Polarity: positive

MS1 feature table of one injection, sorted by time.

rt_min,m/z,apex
15.32,571.468,1.1e2
15.32,537.140,8.8e1
15.32,619.581,8.1e1
15.32,460.382,6.4e1
15.32,374.098,5.8e1
15.32,560.118,5.3e1
15.32,397.339,5.2e1
15.32,703.532,5.0e1
15.32,659.493,3.8e1
15.32,671.610,3.6e1
15.32,382.330,3.4e1
15.33,593.269,9.5e1
15.33,471.470,7.3e1
15.33,658.609,7.2e1
15.33,380.329,6.7e1
15.33,394.346,6.4e1
15.33,459.351,5.7e1
15.33,407.334,4.4e1
15.33,689.669,3.7e1
15.34,612.536,9.5e1
15.34,515.428,6.1e1
15.34,688.507,3.8e1
15.35,584.489,1.5e2
15.35,551.523,1.4e2
15.35,423.347,7.8e1
15.35,472.483,5.8e1
15.35,696.601,4.2e1
15.35,638.535,3.9e1
15.35,716.681,3.5e1
15.35,489.336,3.5e1
15.36,445.330,9.1e1
15.36,609.602,8.9e1
15.36,674.629,7.2e1
15.36,676.647,6.4e1
15.36,447.356,6.0e1
15.36,613.527,5.3e1
15.36,457.336,4.2e1
15.36,646.610,1.0e2
15.36,595.581,8.4e1
15.36,335.278,7.8e1
15.36,420.347,5.2e1
15.36,624.523,4.8e1
15.36,569.466,4.2e1
15.36,188.979,3.4e1
15.37,577.535,1.1e2
15.37,517.441,9.7e1
15.37,142.993,6.6e1
15.37,644.467,3.7e1
15.37,393.320,3.6e1
15.37,687.640,3.4e1
15.38,243.885,1.2e2
15.38,436.382,1.0e2
15.38,500.415,8.1e1
15.38,554.448,7.5e1
15.38,746.549,7.0e1
15.38,409.354,5.4e1
15.38,511.372,4.2e1
15.39,584.498,1.5e2
15.39,467.430,1.2e2
15.39,662.638,1.1e2
15.39,396.342,8.9e1
15.39,471.464,7.4e1
15.39,428.414,6.9e1
15.39,582.489,6.6e1
15.39,652.657,6.4e1
15.39,688.654,5.6e1
15.39,494.806,5.5e1
15.39,406.340,3.8e1
15.39,113.967,3.6e1
15.39,430.429,3.6e1
15.40,453.411,1.0e2
15.40,426.397,8.5e1
15.40,674.639,7.5e1
15.40,596.488,4.6e1
15.40,703.530,4.5e1
15.40,398.368,4.3e1
15.40,414.404,4.2e1
15.41,646.603,1.2e2
15.41,488.416,1.1e2
15.41,437.376,7.7e1
15.41,668.586,7.2e1
15.41,649.614,7.1e1
15.41,472.472,6.7e1
15.41,286.906,5.9e1
15.41,499.388,5.7e1
15.41,699.584,5.1e1
15.41,583.473,4.8e1
15.41,444.451,4.2e1
15.41,728.547,3.7e1
15.42,502.428,1.5e2
15.42,589.541,9.4e1
15.42,501.407,7.0e1
15.42,654.579,6.9e1
15.42,623.621,6.6e1
15.42,425.369,6.5e1
15.42,698.607,6.2e1
15.42,433.342,6.2e1
15.42,702.665,5.4e1
15.42,516.446,1.5e2
15.42,573.494,1.4e2
15.42,626.546,9.6e1
15.42,702.533,9.5e1
15.42,543.446,9.0e1
15.42,587.521,8.4e1
15.42,678.656,6.8e1
15.42,475.397,6.7e1
15.42,245.884,6.7e1
15.42,380.329,6.6e1
15.42,457.345,6.2e1
15.42,583.583,5.9e1
15.42,513.400,4.7e1
15.42,653.554,3.8e1
15.43,556.461,1.5e2
15.43,422.368,9.9e1
15.43,640.566,7.0e1
15.43,700.523,5.8e1
15.43,647.609,5.2e1
15.43,659.493,5.1e1
15.43,760.559,3.9e1
15.43,711.617,3.7e1
15.44,543.463,9.3e1
15.44,660.627,8.3e1
15.44,619.585,8.3e1
15.44,335.274,7.9e1
15.44,434.370,7.6e1
15.44,446.353,7.5e1
15.44,459.351,7.3e1
15.44,617.568,7.3e1
15.44,659.616,5.0e1
15.45,396.334,1.0e2
15.45,637.626,6.3e1
15.45,663.638,6.1e1
15.45,460.373,5.9e1
15.45,611.619,5.4e1
15.45,651.632,5.4e1
15.45,338.336,4.0e1
15.45,692.681,4.0e1
15.46,463.393,9.3e1
15.46,631.576,8.4e1
15.46,471.466,8.3e1
15.46,555.555,7.7e1
15.46,411.363,7.5e1
15.46,459.342,7.0e1
15.46,623.603,6.9e1
15.46,706.667,4.6e1
15.46,644.470,4.5e1
15.46,712.643,4.3e1
15.46,458.358,4.1e1
15.46,443.434,3.7e1
15.47,642.571,1.0e2
15.47,449.378,7.8e1
15.47,282.277,7.3e1
15.47,421.352,7.3e1
15.47,394.338,5.4e1
15.47,352.297,4.5e1
15.47,271.275,1.1e2
15.47,445.322,8.8e1
15.47,474.398,7.6e1
15.47,625.634,5.2e1
15.47,419.332,5.1e1
15.47,453.775,5.0e1
15.47,675.641,4.7e1
15.47,575.405,4.5e1
15.47,678.239,4.4e1
15.47,432.354,4.4e1
15.47,302.897,4.3e1
15.48,634.608,1.4e2
15.48,605.566,1.3e2
15.48,573.505,1.2e2
15.48,672.625,8.9e1
15.48,442.430,8.3e1
15.48,633.599,7.8e1
15.48,554.442,7.7e1
15.48,527.415,7.5e1
15.48,582.485,6.8e1
15.48,661.618,6.6e1
15.48,433.352,5.7e1
15.48,165.993,5.6e1
15.48,149.026,5.1e1
15.48,313.899,4.4e1
15.48,420.347,4.4e1
15.48,751.508,3.4e1
15.49,559.493,1.3e2
15.49,527.524,9.3e1
15.49,514.431,8.6e1
15.49,437.367,8.6e1
15.49,640.569,8.3e1
15.49,501.405,7.3e1
15.49,394.342,6.5e1
15.49,583.484,4.6e1
15.50,596.595,1.3e2
15.50,646.604,1.2e2
15.50,587.511,1.1e2
15.50,500.401,7.5e1
15.50,649.634,7.5e1
15.50,583.593,6.9e1
15.50,675.652,4.7e1
15.50,427.395,4.5e1
15.50,354.293,4.5e1
15.50,577.385,3.8e1
15.51,450.398,1.3e2
15.51,423.357,9.0e1
15.51,141.961,8.1e1
15.51,619.591,7.8e1
15.51,678.666,6.9e1
15.51,446.362,6.6e1
15.51,379.303,6.3e1
15.51,486.384,5.6e1
15.51,541.436,5.4e1
15.51,641.558,5.2e1
15.51,472.380,4.6e1
15.51,467.340,4.4e1
15.51,351.273,4.1e1
15.51,444.448,4.1e1
15.51,158.963,4.1e1
15.51,382.343,3.6e1
15.52,598.516,1.4e2
15.52,603.548,1.2e2
15.52,436.380,1.2e2
15.52,453.414,1.0e2
15.52,488.415,9.8e1
15.52,487.383,8.7e1
15.52,670.607,7.5e1
15.52,286.906,5.2e1
15.53,448.383,9.8e1
15.53,500.505,8.1e1
15.53,680.682,4.9e1
15.53,790.565,4.8e1
15.53,103.959,4.4e1
15.53,393.321,4.4e1
15.53,665.660,4.3e1
15.53,626.556,1.1e2
15.53,284.912,9.9e1
15.53,599.507,8.6e1
15.53,449.369,8.1e1
15.53,555.441,7.4e1
15.53,514.421,6.8e1
15.53,663.652,5.2e1
15.53,441.415,5.0e1
15.53,457.341,4.9e1
15.53,533.361,4.0e1
15.53,671.626,3.8e1
15.54,584.507,1.5e2
15.54,617.561,9.2e1
15.54,455.423,7.4e1
15.54,643.561,6.4e1
15.54,690.664,5.7e1
15.54,575.392,3.6e1
15.54,630.460,3.5e1
15.55,595.580,1.0e2
15.55,674.636,7.9e1
15.55,623.612,7.8e1
15.55,676.641,7.7e1
15.55,486.490,7.0e1
15.55,433.339,6.3e1
15.55,414.393,4.4e1
15.55,368.310,4.1e1
15.56,186.982,1.4e2
15.56,567.550,1.3e2
15.56,656.573,1.2e2
15.56,624.624,1.1e2
15.56,514.526,7.2e1
15.56,499.387,5.9e1
15.56,409.352,5.8e1
15.56,702.667,5.3e1
15.56,397.337,5.1e1
15.56,273.170,4.2e1
15.57,531.455,1.4e2
15.57,644.596,1.1e2
15.57,440.414,1.0e2
15.57,619.579,9.4e1
15.57,426.404,7.0e1
15.57,459.343,7.0e1
15.57,142.990,6.5e1
15.57,458.461,5.6e1
15.57,744.555,5.0e1
15.57,420.352,5.0e1
15.57,245.880,4.9e1
15.57,158.967,4.4e1
15.58,703.527,5.9e1
15.58,655.575,5.0e1
15.58,413.376,4.7e1
15.58,660.490,4.4e1
15.58,336.291,3.8e1
15.58,156.996,3.4e1
15.58,571.468,1.3e2
15.58,557.468,9.9e1
15.58,621.599,9.1e1
15.58,486.485,7.8e1
15.58,378.312,4.7e1
15.58,680.694,4.5e1
15.58,351.265,4.1e1
15.58,695.603,3.8e1
15.59,664.643,9.2e1
15.59,617.574,8.5e1
15.59,746.545,6.9e1
15.59,569.468,6.5e1
15.59,704.521,5.1e1
15.59,653.661,4.5e1
15.59,382.335,3.8e1
15.60,650.628,1.0e2
15.60,629.560,8.3e1
15.60,649.619,7.9e1
15.60,682.608,6.3e1
15.60,541.430,6.1e1
15.60,686.644,5.8e1
15.60,716.538,4.8e1
15.60,407.332,4.6e1
15.60,704.669,4.4e1
15.60,402.296,3.4e1
15.61,505.446,1.4e2
15.61,396.338,1.1e2
15.61,423.351,1.0e2
15.61,454.365,8.6e1
15.61,638.646,8.2e1
15.61,568.472,7.9e1
15.61,500.514,6.7e1
15.61,682.598,6.3e1
15.61,616.446,5.3e1
15.62,636.622,1.5e2
15.62,596.592,1.4e2
15.62,437.373,9.4e1
15.62,448.381,8.6e1
15.62,425.373,7.2e1
15.62,439.395,7.1e1
15.62,363.277,5.7e1
15.62,458.357,4.9e1
15.63,441.375,1.1e2
15.63,660.624,1.1e2
15.63,451.395,9.6e1
15.63,475.391,8.4e1
15.63,659.509,6.0e1
15.63,699.612,5.0e1
15.63,453.781,4.9e1
15.63,716.683,4.5e1
15.64,465.409,1.1e2
15.64,613.529,8.6e1
15.64,556.565,6.8e1
15.64,427.381,6.4e1
15.64,412.385,6.2e1
15.64,569.454,5.6e1
15.64,409.354,5.2e1
15.64,663.461,5.1e1
15.64,583.475,5.1e1
15.64,458.468,4.8e1
15.64,834.585,3.8e1
15.64,718.695,3.4e1
15.64,589.541,1.2e2
15.64,633.590,9.7e1
15.64,540.436,8.3e1
15.64,421.345,7.6e1
15.64,528.544,7.6e1
15.64,647.615,7.5e1
15.64,649.631,7.2e1
15.64,457.347,6.4e1
15.64,380.322,6.4e1
15.64,397.340,6.3e1
15.64,398.373,4.7e1
15.64,165.993,4.2e1
15.64,341.283,3.4e1
15.65,467.425,1.2e2
15.65,243.888,1.0e2
15.65,543.452,9.6e1
15.65,485.480,9.4e1
15.65,690.650,8.2e1
15.65,335.281,8.2e1
15.65,472.477,7.9e1
15.65,597.591,6.8e1
15.65,700.661,5.1e1
15.65,667.556,4.2e1
15.65,644.459,4.0e1
15.65,385.349,3.8e1
15.66,531.457,1.2e2
15.66,513.404,8.5e1
15.66,407.336,5.3e1
15.66,291.249,5.1e1
15.66,677.650,4.6e1
15.67,438.391,1.6e2
15.67,662.639,1.3e2
15.67,672.617,1.0e2
15.67,651.643,6.7e1
15.67,367.316,4.1e1
15.67,302.895,3.7e1
15.68,338.340,1.6e2
15.68,646.616,1.4e2
15.68,644.587,1.3e2
15.68,445.324,1.2e2
15.68,529.435,1.1e2
15.68,422.368,1.0e2
15.68,426.398,9.5e1
15.68,437.380,8.1e1
15.68,100.014,7.0e1
15.68,420.349,6.1e1
15.68,406.339,5.4e1
15.68,149.025,5.4e1
15.68,415.300,5.3e1
15.68,619.421,4.2e1
15.68,751.498,3.8e1
15.68,431.320,3.5e1
15.68,241.886,3.5e1
